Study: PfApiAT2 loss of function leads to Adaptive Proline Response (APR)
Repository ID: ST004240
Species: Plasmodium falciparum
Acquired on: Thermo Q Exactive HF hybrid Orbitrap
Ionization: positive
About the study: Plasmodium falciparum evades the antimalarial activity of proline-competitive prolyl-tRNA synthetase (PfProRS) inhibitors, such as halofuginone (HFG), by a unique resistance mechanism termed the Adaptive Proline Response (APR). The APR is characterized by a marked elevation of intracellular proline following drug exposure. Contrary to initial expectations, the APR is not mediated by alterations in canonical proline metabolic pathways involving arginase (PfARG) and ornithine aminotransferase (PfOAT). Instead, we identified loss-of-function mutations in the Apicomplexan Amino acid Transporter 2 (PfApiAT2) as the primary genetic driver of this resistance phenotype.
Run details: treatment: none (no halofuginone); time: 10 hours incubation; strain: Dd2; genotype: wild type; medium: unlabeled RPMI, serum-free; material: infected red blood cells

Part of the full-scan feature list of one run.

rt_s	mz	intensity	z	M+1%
618	147.112	2.7e5	-	-
619	293.233	3.1e5	1	18
619	72.081	1.0e6	-	-
620	131.163	5.6e5	-	-
620	187.218	2.7e5	-	-
621	384.771	4.6e5	2	50
621	186.214	5.2e5	-	-
621	355.154	5.6e5	-	-
621	186.214	5.2e5	-	-
621	214.081	3.2e5	-	-
622	186.230	5.3e5	-	-
622	118.086	2.3e6	1	6
623	124.087	7.5e5	-	-
623	72.081	1.1e6	-	-
623	375.223	4.4e5	-	-
623	188.115	1.6e6	2	18
623	156.149	6.2e5	1	10
623	250.093	4.1e5	-	-
623	199.188	3.6e5	-	-
623	187.218	2.8e5	-	-
624	123.056	7.7e5	-	-
624	298.096	2.6e5	1	20
624	72.081	1.1e6	-	-
625	320.078	2.9e5	-	-
625	175.144	2.2e6	-	-
625	186.213	5.6e5	-	-
625	186.214	5.1e5	-	-
625	124.087	7.3e5	-	-
626	163.133	1.6e6	-	-
628	187.218	2.7e5	-	-
629	351.205	9.8e5	-	-
630	252.144	6.5e5	-	-
630	163.133	1.5e6	-	-
630	200.201	2.6e5	1	17
631	214.100	3.4e5	-	-
631	154.134	7.9e5	1	10
631	220.105	7.4e5	1	12
631	124.087	6.9e5	-	-
631	236.079	5.9e5	-	-
632	113.107	8.1e5	-	-
633	118.086	2.1e6	-	-
633	104.107	9.3e5	-	-
633	186.230	5.4e5	-	-
633	147.076	4.1e5	-	-
633	125.986	1.3e6	-	-
633	278.207	5.4e5	-	-
633	215.088	2.8e5	-	-
634	83.060	4.0e5	-	-
634	113.107	1.6e6	-	-
634	124.087	6.2e5	-	-
634	186.213	5.1e5	-	-
635	118.086	1.8e6	-	-
635	104.107	1.2e6	-	-
635	384.771	7.2e5	2	58
635	296.065	3.1e5	-	-
635	72.081	1.5e6	-	-
635	256.850	2.9e5	3	43
635	284.171	3.4e5	-	-
635	248.196	2.8e5	-	-
637	72.081	2.3e6	-	-
637	104.107	1.8e6	-	-
637	187.218	2.6e5	-	-
637	112.112	2.7e6	-	-
637	247.212	1.4e6	1	14
637	125.986	1.4e6	-	-
638	186.213	4.9e5	-	-
638	131.162	5.5e5	-	-
638	75.100	2.7e5	-	-
639	141.000	1.9e6	-	-
639	214.079	3.7e5	-	-
639	75.092	1.4e6	-	-
639	233.197	5.8e5	-	-
640	215.089	2.7e5	-	-
641	168.147	2.5e6	-	-
641	203.223	2.4e6	-	-
641	248.090	5.0e5	-	-
641	250.085	3.0e5	-	-
641	75.092	2.2e6	-	-
641	70.065	2.7e5	-	-
642	73.084	4.9e5	-	-
642	246.090	4.4e5	-	-
643	130.135	5.0e5	-	-
643	148.171	1.1e6	-	-
643	84.081	6.9e5	-	-
643	230.117	5.5e5	-	-
643	146.173	2.1e6	-	-
643	146.174	9.0e5	-	-
643	204.226	2.7e5	-	-
644	147.170	1.5e6	1	9
644	118.065	8.4e5	-	-
644	186.213	4.8e5	-	-
644	146.119	4.5e5	-	-
645	347.228	6.5e5	-	-
645	185.116	4.4e5	-	-
645	75.092	1.7e6	-	-
646	160.181	1.8e6	-	-
647	203.186	8.9e5	1	12
647	186.229	4.2e5	-	-
647	214.079	3.8e5	-	-
648	130.142	2.1e6	-	-
648	619.018	7.8e5	3	56
648	202.191	2.7e5	-	-
649	186.213	5.1e5	-	-
649	289.158	2.9e5	2	44
651	130.142	1.6e6	-	-
651	187.218	2.7e5	-	-
652	118.086	1.4e6	-	-
652	186.213	5.1e5	-	-
652	214.079	3.7e5	-	-
653	186.214	4.8e5	-	-
653	171.112	2.8e5	-	-
653	146.160	1.5e6	-	-
653	214.099	3.4e5	-	-
653	186.229	4.3e5	-	-
654	236.168	9.7e5	2	26
654	124.087	4.7e5	-	-
654	187.218	3.1e5	-	-
654	118.086	1.5e6	-	-
654	214.100	3.4e5	-	-
656	75.092	7.5e5	-	-
656	125.986	1.3e6	-	-
656	212.104	4.6e5	-	-
656	83.060	4.3e5	-	-
656	123.081	2.9e5	-	-
657	102.128	4.6e5	-	-
657	118.086	1.5e6	-	-
657	146.159	1.3e6	-	-
658	321.700	1.9e6	2	32
659	118.086	1.5e6	-	-
659	186.229	4.8e5	-	-
659	186.213	5.2e5	-	-
660	293.189	3.6e5	-	-
660	163.133	1.7e6	-	-
660	123.594	8.3e5	-	-
660	186.230	4.5e5	-	-
661	118.086	1.4e6	-	-
661	124.087	5.8e5	-	-
661	350.720	3.2e5	2	41
661	186.214	5.1e5	-	-
662	187.218	2.8e5	-	-
664	146.366	2.8e5	-	-
664	125.986	1.4e6	-	-
664	118.086	1.4e6	-	-
665	112.112	2.4e6	-	-
665	72.081	2.3e6	-	-
666	300.196	5.7e5	2	37
666	205.155	5.0e5	-	-
667	184.103	3.4e5	-	-
667	86.096	3.1e5	-	-
668	184.087	8.4e5	-	-
668	186.213	5.7e5	-	-
668	214.079	4.2e5	-	-
668	329.230	2.0e6	-	-
669	222.029	1.3e6	-	-
669	394.098	3.9e5	-	-
669	287.173	3.6e5	-	-
669	294.579	8.1e5	-	-
669	214.079	4.0e5	-	-
669	297.588	3.6e5	-	-
669	215.088	3.3e5	-	-
669	86.096	4.9e5	-	-
670	104.107	1.6e6	1	9
670	72.081	1.6e6	-	-
670	211.033	6.5e5	-	-
671	397.103	3.4e5	-	-
671	386.112	4.1e5	-	-
671	220.038	3.4e5	-	-
671	283.997	6.3e5	-	-
671	245.233	4.1e5	-	-
671	184.359	4.1e5	-	-
671	98.984	3.1e5	-	-
671	216.095	3.1e5	-	-
672	268.025	5.1e5	-	-
672	86.096	4.8e5	-	-
672	183.791	4.2e5	-	-
672	125.000	1.2e6	-	-
672	186.230	4.0e5	-	-
672	107.070	3.7e5	-	-
672	187.080	2.7e5	-	-
672	212.052	5.7e5	-	-
672	485.279	3.1e5	-	-
673	72.081	1.7e6	-	-
673	572.186	1.5e6	1	18
673	203.047	8.1e5	-	-
673	286.036	4.0e5	-	-
673	405.094	3.5e5	-	-
673	484.276	1.3e6	-	-
673	305.570	4.6e5	-	-
674	243.644	3.1e5	-	-
674	184.084	1.2e6	-	-
674	243.121	3.0e5	-	-
675	146.159	5.0e5	-	-
675	184.007	4.0e5	-	-
675	184.053	3.7e5	-	-
675	330.234	2.8e5	-	-
676	186.213	5.1e5	-	-
676	262.050	3.4e5	-	-
676	130.142	5.2e5	-	-
676	302.565	4.9e5	-	-
676	313.556	3.9e5	-	-
